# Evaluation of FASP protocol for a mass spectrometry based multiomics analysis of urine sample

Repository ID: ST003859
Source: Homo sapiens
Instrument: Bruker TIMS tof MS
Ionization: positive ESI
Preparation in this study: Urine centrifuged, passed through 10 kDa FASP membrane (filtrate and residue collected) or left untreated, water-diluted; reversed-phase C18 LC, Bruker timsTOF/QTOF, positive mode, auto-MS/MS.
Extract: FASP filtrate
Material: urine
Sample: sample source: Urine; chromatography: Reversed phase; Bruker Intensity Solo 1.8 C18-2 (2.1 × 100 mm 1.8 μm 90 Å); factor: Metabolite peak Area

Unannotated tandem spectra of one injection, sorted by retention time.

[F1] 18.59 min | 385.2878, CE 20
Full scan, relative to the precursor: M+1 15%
m/z	rel. int.
385.287	10000
338.332	4365
40.960	2347
180.002	2207
366.335	1691
321.312	1549
371.201	986
46.064	939
58.981	423
132.036	423
139.136	423
162.125	423
207.164	423
246.285	423
254.994	423
337.086	423
374.390	423

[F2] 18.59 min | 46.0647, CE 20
m/z	rel. int.
40.271	10000

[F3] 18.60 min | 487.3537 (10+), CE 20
m/z	rel. int.
487.355	10000
424.389	9595
46.065	5703
442.404	4556
425.396	3740
158.134	2323
176.145	1509
55.054	935
57.069	920
444.405	860
43.053	845
128.050	829
443.404	814
92.051	784
424.415	724
159.135	588
176.159	573
118.168	558
340.294	528
442.434	528
60.043	453
311.289	437

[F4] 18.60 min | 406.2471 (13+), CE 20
m/z	rel. int.
406.247	10000
196.110	4761
45.033	4541
390.212	2113
375.188	1083
360.318	1042
180.069	933
197.115	796
328.202	782
46.063	714
108.037	714
195.121	714
361.319	714
220.163	699
250.171	686
81.017	659
181.088	617
119.087	604
91.054	508
376.199	508
409.245	508
236.162	466

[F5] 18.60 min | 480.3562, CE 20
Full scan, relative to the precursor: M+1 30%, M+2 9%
m/z	rel. int.
46.064	10000
480.356	5244
439.130	4753
172.039	3689
265.043	3525
267.012	3442
365.273	3442
151.095	2952
98.981	2869
283.169	2788
47.070	2542
216.108	2295
285.026	1885
45.038	1311
239.144	1229
254.172	1229
43.936	738
136.957	738
148.833	738
234.020	738
320.073	738
333.093	738

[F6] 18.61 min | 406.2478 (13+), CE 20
m/z	rel. int.
406.248	10000
196.110	5322
390.219	1527
195.120	944
197.113	798
178.120	768
41.038	729
180.086	681
195.102	642
361.323	632
45.040	564
182.091	545
194.104	525
89.058	515
119.071	515
179.126	467
375.199	457
45.033	447
343.005	438
46.064	409
360.319	409
298.153	379

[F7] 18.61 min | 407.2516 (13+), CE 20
m/z	rel. int.
196.109	10000
407.251	5221
360.318	3246
196.126	1681
119.084	1608
361.317	1460
46.064	1268
103.051	1018
45.034	929
57.070	914
175.250	738
198.113	738
250.172	738
53.000	708
118.063	708
181.087	649
197.113	619
152.058	605
266.182	605
133.083	546
172.112	531
249.205	531

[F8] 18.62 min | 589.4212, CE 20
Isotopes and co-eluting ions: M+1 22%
m/z	rel. int.
589.420	10000
571.375	1030
221.220	829
587.428	729
397.295	578
373.233	503
587.545	452
530.367	302
534.827	251
68.962	226
111.864	226
275.001	226
290.120	226
315.060	226
315.194	226
368.380	226
372.027	226
391.378	226
414.149	226
437.394	226
458.253	226
472.466	226

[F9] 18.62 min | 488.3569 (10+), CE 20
m/z	rel. int.
424.391	10000
46.065	6367
442.400	6030
425.395	3184
443.403	2898
176.146	2395
426.392	1893
488.356	1742
491.290	1541
158.134	1525
235.128	1273
266.277	1156
74.042	1089
43.055	905
492.087	871
444.398	837
45.032	787
45.364	787
146.986	687
57.070	670
152.143	653
81.070	637

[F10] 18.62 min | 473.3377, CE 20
m/z	rel. int.
473.338	10000
218.151	1936
86.096	1752
384.221	1659
395.102	1106
66.918	415
207.957	415
235.267	415
238.050	415
241.099	415
263.931	415
278.004	415
309.300	415
314.993	415
447.743	415
452.919	415

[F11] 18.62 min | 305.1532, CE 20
m/z	rel. int.
91.053	10000
305.150	10000
219.171	5934
61.063	5625
42.033	5416
212.233	4272
213.240	3021
203.085	2603
303.420	1875
214.334	1250
58.064	1145
41.249	937
77.181	937
106.815	937
129.464	937
142.340	937
191.018	937
259.071	937
297.740	937

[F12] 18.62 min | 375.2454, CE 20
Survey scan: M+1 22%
m/z	rel. int.
375.245	10000
45.032	558
46.065	248
161.180	219
132.104	210
261.218	196
128.050	157

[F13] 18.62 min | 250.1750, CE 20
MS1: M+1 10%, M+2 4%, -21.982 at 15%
m/z	rel. int.
135.113	10000
232.206	8809
40.968	2142
95.102	2142
113.074	2142
122.112	2142

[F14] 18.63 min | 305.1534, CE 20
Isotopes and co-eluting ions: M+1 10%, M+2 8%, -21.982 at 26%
m/z	rel. int.
305.153	10000
212.235	4473
91.054	3250
57.069	2279
92.057	1519
174.122	380
285.013	380

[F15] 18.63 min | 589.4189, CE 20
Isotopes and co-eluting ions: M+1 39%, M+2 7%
m/z	rel. int.
589.422	10000
219.097	1697
123.007	1222
587.435	498
577.281	362
83.980	204
162.910	204
214.766	204
276.818	204
365.010	204
491.910	204
537.622	204

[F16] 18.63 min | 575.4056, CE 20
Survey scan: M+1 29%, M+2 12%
m/z	rel. int.
575.408	10000
74.059	1420
573.895	774
465.933	387
494.531	355
465.375	323
96.890	290
138.072	290
203.901	290
204.980	290
227.211	290
243.918	290
278.780	290
351.227	290
362.836	290
403.750	290
451.445	290
454.707	290
469.758	290
472.685	290
491.722	290
525.122	290

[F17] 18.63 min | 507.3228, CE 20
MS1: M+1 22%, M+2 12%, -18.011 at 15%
m/z	rel. int.
507.322	10000
226.250	2878
351.209	2546
201.159	2075
139.073	2029
447.341	1556
295.126	849
464.294	660
95.916	424
211.019	424
214.227	424
216.885	424
304.372	424
327.819	424
414.130	424
441.506	424
457.796	424
465.448	424
466.428	424
494.748	424

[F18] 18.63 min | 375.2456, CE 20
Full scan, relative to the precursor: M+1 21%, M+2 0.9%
m/z	rel. int.
375.246	10000
180.022	403
45.034	265
132.080	265
249.102	190
70.992	52
245.000	52
296.326	52
325.677	52
336.037	52
346.273	52

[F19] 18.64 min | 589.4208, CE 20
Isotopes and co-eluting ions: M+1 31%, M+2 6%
m/z	rel. int.
589.424	10000
587.437	1503
187.099	1339
366.238	1339
219.097	1229
274.254	1202
281.292	1147
73.030	1093
255.232	1093
347.289	929
200.994	792
404.069	273
41.973	246
93.906	246
197.114	246
236.900	246
258.813	246
281.896	246
366.380	246
368.115	246
369.256	246
388.008	246

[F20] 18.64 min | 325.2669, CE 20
m/z	rel. int.
325.266	10000
142.130	5630
238.096	4712
47.973	1035
142.940	1035
165.100	1035
184.100	1035

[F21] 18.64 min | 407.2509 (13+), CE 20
m/z	rel. int.
196.110	10000
407.254	6299
360.320	2745
45.033	2108
361.321	1873
197.115	1469
43.054	1384
195.120	1320
91.052	1256
166.085	1171
89.065	1107
211.133	1064
375.190	937
86.437	916
343.890	916
360.167	894
209.117	873
249.164	873
329.169	851
180.081	809
198.117	703
195.101	639

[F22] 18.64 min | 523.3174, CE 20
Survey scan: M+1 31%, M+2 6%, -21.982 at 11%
m/z	rel. int.
523.317	10000
463.306	1499
464.295	1345
46.071	1315
463.328	1223
509.391	1223
327.195	978
521.409	856
85.933	275
156.881	275
252.156	275
316.356	275
324.121	275
326.772	275
340.216	275
372.349	275
372.877	275
424.092	275
441.506	275
484.177	275
512.870	275

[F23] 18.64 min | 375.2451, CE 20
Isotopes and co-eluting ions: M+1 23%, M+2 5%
m/z	rel. int.
375.247	10000
223.131	272
55.053	256
157.060	256
98.970	206
246.118	206
177.111	99
45.030	74
167.122	74
189.172	74
251.986	74
275.207	74
297.973	74
309.032	74

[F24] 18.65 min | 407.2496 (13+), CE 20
m/z	rel. int.
196.109	10000
407.251	9024
45.033	4451
197.113	2642
391.223	2378
105.069	1809
119.085	1362
46.036	1240
195.121	1138
46.069	976
360.319	976
71.085	935
92.065	935
250.172	915
376.196	874
196.131	833
57.070	752
171.106	752
180.081	711
410.045	711
409.193	671
310.958	650

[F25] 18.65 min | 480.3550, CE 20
m/z	rel. int.
46.065	10000
45.032	6367
283.171	3274
136.046	2871
478.456	2781
195.142	2512
107.611	2422
57.071	2377
259.643	2242
132.099	1838
40.961	1793
324.019	1704
71.085	1570
463.372	1479
393.398	1345
313.311	1300
360.166	1211
60.043	1121
480.360	1031
285.285	942
439.128	942
457.493	403

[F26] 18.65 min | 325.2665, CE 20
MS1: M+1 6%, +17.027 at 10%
m/z	rel. int.
325.268	10000
46.068	6147
133.084	4797
77.039	4258
141.105	2500
65.082	608
95.004	608
181.065	608
195.111	608
264.769	608
265.224	608

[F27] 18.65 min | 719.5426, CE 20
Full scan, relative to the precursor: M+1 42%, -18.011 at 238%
m/z	rel. int.
719.542	10000
353.227	6787
40.962	2393
479.251	2214
352.214	2142
352.235	2000
201.162	1857
349.224	1857
594.446	1750
319.219	1536
717.574	1536
717.535	1500
717.936	1428
161.132	1322
573.285	1322
506.398	1214
575.436	1179
350.197	1143
537.488	1143
680.555	1143
717.508	1143
351.204	1036

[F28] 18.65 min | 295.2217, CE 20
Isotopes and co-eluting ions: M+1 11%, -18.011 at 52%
m/z	rel. int.
155.046	10000
71.048	8335
107.085	7500
156.051	4167
127.028	1500
194.115	1500
226.778	1500
269.171	1500
285.056	1500

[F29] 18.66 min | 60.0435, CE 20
m/z	rel. int.
44.639	10000
48.716	10000
54.148	10000
55.083	10000

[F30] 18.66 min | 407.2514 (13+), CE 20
m/z	rel. int.
196.110	10000
407.250	7282
360.320	5124
45.032	4510
197.113	3315
391.220	2421
134.095	2122
180.080	1649
103.052	1491
195.120	1281
108.080	1211
46.065	1140
390.221	1140
221.170	1035
44.947	1018
107.069	878
380.693	860
194.095	772
250.176	772
336.221	772
142.940	754
149.022	737

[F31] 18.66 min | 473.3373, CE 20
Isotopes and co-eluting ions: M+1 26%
m/z	rel. int.
473.335	10000
415.142	1741
327.147	1294
406.328	746
43.950	448
164.852	448
191.105	448
245.787	448
265.158	448
266.963	448
367.386	448
407.057	448
455.519	448

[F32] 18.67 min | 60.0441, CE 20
m/z	rel. int.
42.078	10000
42.330	10000
43.877	10000
45.608	10000
56.093	10000

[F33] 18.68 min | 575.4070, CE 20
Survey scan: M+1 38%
m/z	rel. int.
575.407	10000
76.074	1365
336.298	917
464.376	896
133.083	815
176.148	794
426.413	672
478.322	570
251.256	468
257.054	428
403.342	428
152.149	407
307.181	204
127.975	183
156.165	183
207.794	183
227.778	183
230.893	183
251.019	183
254.021	183
277.171	183
310.806	183

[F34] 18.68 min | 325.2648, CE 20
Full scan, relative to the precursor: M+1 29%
m/z	rel. int.
325.266	10000
69.068	5327
177.124	2717
109.054	978
130.093	978
143.121	978
144.149	978
176.119	978
188.891	978
190.068	978
194.207	978
257.192	978
314.820	978

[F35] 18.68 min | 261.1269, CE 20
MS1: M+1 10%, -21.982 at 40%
m/z	rel. int.
261.128	10000
60.950	296
64.041	296
72.010	296
100.860	296
103.998	296
113.953	296
145.877	296
200.002	296
224.881	296

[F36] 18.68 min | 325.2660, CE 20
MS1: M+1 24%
m/z	rel. int.
325.266	10000
79.053	6406
167.150	3596
201.047	3484
279.084	3259
281.997	3035
136.990	1011
144.886	1011
151.967	1011
161.166	1011
187.102	1011
232.245	1011
234.949	1011
266.262	1011
281.052	1011

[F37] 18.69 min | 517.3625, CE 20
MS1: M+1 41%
m/z	rel. int.
517.365	10000
46.064	5405
126.062	5224
107.082	4323
59.071	3872
382.304	3692
249.147	3333
381.292	2883
369.182	2702
425.395	2432
159.062	2342
382.286	2342
76.062	1261
160.859	811
215.753	811
239.929	811
250.302	811
274.217	811
294.144	811
311.693	811
318.680	811
333.277	811

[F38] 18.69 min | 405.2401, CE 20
m/z	rel. int.
196.110	10000
360.320	7920
390.219	5845
391.220	5020
405.237	4114
197.113	3940
168.093	3291
119.085	2642
61.043	2338
211.044	2251
45.032	2122
196.246	1818
134.092	1775
361.319	1472
375.192	909
395.240	476
69.098	390
94.054	390
145.189	390
164.024	390
179.809	390
201.199	390

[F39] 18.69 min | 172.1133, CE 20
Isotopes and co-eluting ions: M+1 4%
m/z	rel. int.
125.854	10000
144.867	10000
146.039	10000
157.072	10000

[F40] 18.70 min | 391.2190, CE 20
m/z	rel. int.
57.069	10000
46.064	8047
116.052	7549
172.112	3213
149.022	2981
391.216	2483
65.039	2119
41.038	1292
204.093	1192
59.060	1093
331.217	960
46.110	861
271.755	762
358.258	662
210.128	596
40.939	298
44.293	298
46.977	298
78.245	298
90.179	298
103.652	298
144.705	298

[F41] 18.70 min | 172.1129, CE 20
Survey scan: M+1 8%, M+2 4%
m/z	rel. int.
68.057	10000
79.960	10000
124.977	10000
133.845	10000

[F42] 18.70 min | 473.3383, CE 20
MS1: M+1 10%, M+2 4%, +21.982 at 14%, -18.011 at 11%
m/z	rel. int.
473.339	10000
57.069	2079
425.390	1921
146.058	1647
179.061	1451
443.396	1177
64.033	353
132.843	353
156.157	353
243.114	353
283.762	353
289.061	353
379.908	353
383.104	353
400.346	353
414.328	353
468.478	353

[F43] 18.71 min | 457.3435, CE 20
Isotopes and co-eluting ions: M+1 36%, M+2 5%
m/z	rel. int.
457.343	10000
57.068	721
156.136	505
192.073	485
371.177	453
174.110	443
214.105	433
438.256	402
400.167	361
317.184	217
443.235	186
103.023	93
192.974	93
257.873	93
325.881	93
359.386	93
385.986	93
392.193	93
406.787	93
408.412	93

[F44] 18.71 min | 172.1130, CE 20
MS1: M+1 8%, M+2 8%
m/z	rel. int.
41.975	10000
91.860	8999
156.114	8999
167.905	8999

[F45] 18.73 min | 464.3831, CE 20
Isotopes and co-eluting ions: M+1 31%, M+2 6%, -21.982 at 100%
m/z	rel. int.
464.383	10000
177.115	193
46.064	183
52.999	180
74.095	151
425.422	138
45.032	116
427.975	116
267.700	109
363.243	109
406.324	109
434.296	103
391.204	96
445.216	93
57.069	74
359.157	64

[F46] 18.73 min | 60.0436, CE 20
m/z	rel. int.
48.296	10000
50.015	10000
52.754	10000
53.267	10000
55.915	10000

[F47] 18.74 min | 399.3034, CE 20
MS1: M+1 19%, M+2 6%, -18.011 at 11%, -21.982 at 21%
m/z	rel. int.
46.065	10000
399.302	7510
247.122	909
172.110	790
298.277	573
138.981	553
297.309	514
140.035	415

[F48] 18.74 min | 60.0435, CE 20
m/z	rel. int.
53.791	10000

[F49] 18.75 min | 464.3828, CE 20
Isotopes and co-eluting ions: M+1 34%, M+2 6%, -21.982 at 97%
m/z	rel. int.
464.383	10000
46.064	225
74.094	180
45.032	146
171.134	146
186.084	131
377.184	112
141.051	110
57.070	102
72.086	97
215.088	91
426.250	63

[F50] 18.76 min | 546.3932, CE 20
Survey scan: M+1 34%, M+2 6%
m/z	rel. int.
46.065	10000
544.488	581
60.043	427
118.075	308
530.449	308

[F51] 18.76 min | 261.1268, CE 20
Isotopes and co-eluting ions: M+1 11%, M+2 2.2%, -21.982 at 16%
m/z	rel. int.
261.125	10000
70.064	2395
92.962	539
190.098	539
237.038	539

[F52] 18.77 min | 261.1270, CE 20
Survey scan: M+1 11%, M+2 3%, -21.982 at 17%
m/z	rel. int.
261.127	10000
57.031	2627
53.039	1705
89.054	415
106.942	415
149.893	415
225.053	415
250.039	415

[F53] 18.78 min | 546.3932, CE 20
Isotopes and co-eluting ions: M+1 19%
m/z	rel. int.
46.065	10000
546.398	1877
57.068	1105
47.068	812
361.197	719
310.275	692
60.068	666
133.085	626
350.183	559
457.298	399
45.034	373
61.046	306

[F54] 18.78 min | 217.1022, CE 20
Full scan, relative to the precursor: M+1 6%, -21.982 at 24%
m/z	rel. int.
217.103	10000
130.123	6895
103.054	3276
93.944	1552
117.107	1552
146.033	1552
167.917	1552
173.857	1552
213.069	1552

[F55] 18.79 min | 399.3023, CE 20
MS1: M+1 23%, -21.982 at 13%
m/z	rel. int.
46.065	10000
399.303	5254
338.340	1537
340.274	574
57.070	490

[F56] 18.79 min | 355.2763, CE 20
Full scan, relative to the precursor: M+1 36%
m/z	rel. int.
355.277	10000
88.020	1920
46.065	1490
128.080	1390
59.069	1292
73.046	1159
61.039	1093
236.117	629
75.937	298
92.004	298
106.874	298
137.934	298
237.907	298
310.008	298
313.917	298
314.095	298
333.248	298

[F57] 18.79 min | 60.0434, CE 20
m/z	rel. int.
43.645	10000
53.582	10000
56.065	10000

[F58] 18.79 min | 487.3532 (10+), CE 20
m/z	rel. int.
487.356	10000
424.391	7729
442.401	5083
46.065	3252
176.146	2834
489.310	2742
425.395	1947
443.404	1777
57.071	1664
75.025	1626
158.133	1588
60.043	1229
424.424	1191
319.137	1058
114.064	1039
43.053	927
149.129	851
71.085	775
44.050	756
444.408	737
266.280	699
426.393	681

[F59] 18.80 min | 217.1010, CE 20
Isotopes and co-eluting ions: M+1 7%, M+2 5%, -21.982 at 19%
m/z	rel. int.
87.997	10000
121.105	10000
134.941	10000
140.139	10000
156.995	10000
169.917	10000
204.931	10000

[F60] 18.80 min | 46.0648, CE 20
m/z	rel. int.
40.872	10000

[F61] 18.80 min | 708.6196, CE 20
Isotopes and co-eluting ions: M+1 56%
m/z	rel. int.
46.064	10000
369.349	4697
341.204	3198
708.618	2227
119.083	2064
370.350	2064
551.320	1863
295.221	1741
706.548	1660
179.140	1498
336.224	1335
385.344	1335
493.271	1335
663.454	1295
329.314	1133
230.096	1053
560.405	1053
520.325	810
523.415	688
706.518	526
87.034	364
112.000	364

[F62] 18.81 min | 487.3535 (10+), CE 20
m/z	rel. int.
424.389	10000
487.353	8618
158.135	5869
442.404	5190
425.397	4092
46.065	2671
176.144	2291
443.408	1724
43.053	1307
489.347	1288
159.136	1193
444.402	1042
47.062	890
46.075	814
217.195	776
444.261	739
57.071	720
489.300	701
58.074	663
489.281	663
133.082	587
408.361	568

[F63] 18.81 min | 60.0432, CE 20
m/z	rel. int.
50.342	10000
58.255	10000
